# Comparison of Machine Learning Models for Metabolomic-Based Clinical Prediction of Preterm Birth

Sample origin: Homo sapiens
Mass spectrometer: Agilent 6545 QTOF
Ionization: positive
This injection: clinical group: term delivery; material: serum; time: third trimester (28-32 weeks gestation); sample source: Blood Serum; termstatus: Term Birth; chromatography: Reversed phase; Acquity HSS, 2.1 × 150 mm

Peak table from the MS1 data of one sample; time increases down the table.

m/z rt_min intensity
461.292 4.75 5.4e2
726.414 4.75 5.1e2
861.494 4.75 5.0e2
959.554 4.75 4.6e2
805.960 4.75 4.4e2
91.006 4.75 3.8e2
216.100 4.75 3.3e2
677.397 4.75 1.3e3
383.130 4.75 9.1e2
839.982 4.76 7.2e2
642.869 4.76 5.8e2
238.143 4.76 5.7e2
751.432 4.76 5.4e2
406.260 4.76 4.2e2
824.473 4.76 3.0e2
830.476 4.77 1.0e3
592.345 4.77 5.2e2
726.916 4.77 4.4e2
784.950 4.77 3.9e2
428.242 4.77 3.1e2
253.140 4.77 5.7e2
525.739 4.77 4.0e2
917.027 4.77 3.8e2
862.499 4.78 5.1e2
160.957 4.78 4.2e2
481.276 4.78 3.7e2
831.479 4.78 6.0e2
782.945 4.78 4.9e2
790.954 4.78 4.7e2
261.065 4.78 4.5e2
126.091 4.79 1.7e3
239.089 4.79 1.1e3
251.175 4.79 7.7e2
886.010 4.79 6.7e2
391.192 4.79 5.8e2
405.759 4.79 5.5e2
427.741 4.79 5.3e2
121.088 4.79 4.9e2
838.480 4.79 4.4e2
131.002 4.79 4.3e2
776.447 4.79 3.6e2
269.135 4.79 1.5e3
483.275 4.79 1.0e3
199.094 4.79 5.0e2
643.371 4.79 4.8e2
896.016 4.79 4.6e2
345.151 4.80 5.4e2
416.750 4.80 3.4e2
839.481 4.80 8.4e2
525.302 4.80 5.2e2
197.079 4.80 4.4e2
261.156 4.80 3.8e2
254.108 4.80 3.2e2
830.977 4.81 8.4e2
791.456 4.81 4.0e2
189.050 4.81 3.8e2
861.996 4.81 3.8e2
251.125 4.82 1.5e3
306.205 4.82 9.3e2
698.403 4.82 7.6e2
895.015 4.82 7.3e2
215.126 4.82 7.1e2
580.345 4.82 6.2e2
782.450 4.82 5.1e2
917.526 4.82 4.9e2
973.063 4.82 3.9e2
161.058 4.82 3.7e2
902.020 4.82 3.6e2
846.989 4.82 3.4e2
864.408 4.82 3.3e2
768.943 4.82 3.1e2
676.669 4.82 5.3e2
684.854 4.82 5.0e2
685.102 4.82 4.2e2
257.098 4.82 3.4e2
886.511 4.83 8.3e2
318.164 4.83 8.1e2
475.324 4.83 6.4e2
311.079 4.83 5.0e2
713.412 4.83 4.0e2
677.337 4.83 3.1e2
958.572 4.83 7.3e2
95.086 4.83 6.8e2
613.338 4.83 6.6e2
144.549 4.83 6.2e2
123.081 4.83 5.8e2
781.950 4.83 4.9e2
203.065 4.83 4.6e2
219.060 4.83 3.0e2
538.809 4.84 1.2e3
941.542 4.84 7.7e2
224.126 4.84 5.0e2
120.539 4.84 4.3e2
902.522 4.84 3.8e2
838.978 4.84 3.5e2
918.030 4.84 3.3e2
421.239 4.84 1.5e3
788.465 4.84 7.8e2
201.112 4.84 5.7e2
527.817 4.84 4.8e2
